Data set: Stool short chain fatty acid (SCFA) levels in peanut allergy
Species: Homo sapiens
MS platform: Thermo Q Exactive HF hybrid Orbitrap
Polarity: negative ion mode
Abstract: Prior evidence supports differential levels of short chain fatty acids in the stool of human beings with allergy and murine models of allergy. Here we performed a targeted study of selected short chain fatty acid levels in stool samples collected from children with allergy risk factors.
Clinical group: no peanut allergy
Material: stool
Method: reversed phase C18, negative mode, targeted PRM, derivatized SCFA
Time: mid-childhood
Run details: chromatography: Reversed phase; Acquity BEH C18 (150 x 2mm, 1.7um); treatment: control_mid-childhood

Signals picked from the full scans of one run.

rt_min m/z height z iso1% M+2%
4.51 266.0890 8.2e3 - - -
4.52 196.9443 1.4e4 - - -
4.52 287.9155 7.8e3 - - -
4.52 327.8590 7.6e3 - - -
4.52 199.0966 7.1e3 - - -
4.53 180.9291 1.3e4 - - -
4.53 423.8422 1.1e4 - - -
4.53 264.9089 7.8e3 - - -
4.53 158.8918 8.7e3 - - -
4.53 266.9940 7.7e3 - - -
4.53 213.0372 7.4e3 - - -
4.53 273.8842 7.4e3 - - -
4.53 150.8854 6.3e3 - - -
4.53 174.9963 1.6e4 - - -
4.53 286.9693 1.3e4 - - -
4.53 259.0132 1.3e4 - - -
4.53 325.9059 1.2e4 - - -
4.53 207.9839 7.1e3 - - -
4.53 369.9212 7.1e3 - - -
4.54 288.9142 1.1e4 - - -
4.54 240.9240 1.1e4 - - -
4.54 355.8602 7.7e3 - - -
4.54 368.9188 6.8e3 - - -
4.54 164.0341 9.4e3 - - -
4.54 189.0870 8.3e3 - - -
4.54 458.8611 6.9e3 - - -
4.55 168.8351 1.2e4 - - -
4.55 306.8769 8.3e3 - - -
4.55 463.8952 7.6e3 - - -
4.55 244.9848 6.9e3 - - -
4.55 254.9051 6.8e3 - - -
4.55 295.8812 1.7e4 - - -
4.55 210.9827 1.0e4 - - -
4.55 239.1281 8.9e3 - - -
4.55 460.8564 8.9e3 - - -
4.55 226.0689 7.8e3 - - -
4.55 333.0176 7.0e3 - - -
4.55 161.8928 6.7e3 - - -
4.56 258.8915 9.9e3 - - -
4.56 178.8776 7.7e3 - - -
4.56 365.8484 7.0e3 - - -
4.56 152.8824 7.0e3 - - -
4.56 164.0453 9.3e3 - - -
4.56 267.0457 8.3e3 - - -
4.56 393.8490 7.5e3 - - -
4.56 387.8752 7.0e3 - - -
4.57 293.0605 1.0e4 - - -
4.57 201.9051 8.9e3 - - -
4.57 159.9807 8.1e3 - - -
4.58 255.9502 7.9e3 - - -
4.58 231.0868 7.4e3 - - -
4.58 237.9553 6.7e3 - - -
4.58 226.8997 1.2e4 - - -
4.58 333.9147 7.6e3 - - -
4.58 165.9294 7.5e3 - - -
4.58 214.8914 6.6e3 - - -
4.59 171.8306 7.1e3 - - -
4.59 191.9299 1.0e4 - - -
4.59 340.8765 7.1e3 - - -
4.60 470.2514 1.0e4 - - -
4.60 220.9231 1.1e4 - - -
4.60 198.8843 1.0e4 - - -
4.60 405.8757 8.5e3 - - -
4.60 257.0483 8.0e3 - - -
4.60 264.9088 6.6e3 - - -
4.61 373.9046 8.0e3 - - -
4.61 178.8776 7.6e3 - - -
4.61 189.0758 7.2e3 - - -
4.61 283.9464 6.0e3 - - -
4.61 252.8834 6.0e3 - - -
4.61 228.9595 1.3e4 - - -
4.62 155.8729 1.1e4 - - -
4.62 247.8895 7.7e3 - - -
4.62 324.9419 6.4e3 - - -
4.62 265.9272 1.6e4 - - -
4.62 308.9114 8.4e3 - - -
4.62 464.8683 8.4e3 - - -
4.62 236.9115 7.5e3 - - -
4.62 152.8824 7.3e3 - - -
4.62 199.0014 6.8e3 - - -
4.63 171.0188 9.5e3 - - -
4.63 152.9242 8.7e3 - - -
4.63 355.8601 6.6e3 - - -
4.63 267.9233 1.0e4 - - -
4.63 423.8423 9.5e3 - - -
4.63 266.9940 8.7e3 - - -
4.63 462.8783 7.5e3 - - -
4.64 250.9150 9.8e3 - - -
4.64 391.8962 8.5e3 - - -
4.64 327.8591 7.7e3 - - -
4.64 327.0006 7.5e3 - - -
4.64 195.9061 7.5e3 - - -
4.64 332.9155 7.1e3 - - -
4.64 203.0916 6.6e3 - - -
4.64 384.8930 1.1e4 - - -
4.64 300.9186 8.0e3 - - -
4.64 207.9839 6.9e3 - - -
4.65 174.9962 1.7e4 - - -
4.65 202.9600 8.1e3 - - -
4.65 172.8291 7.3e3 - - -
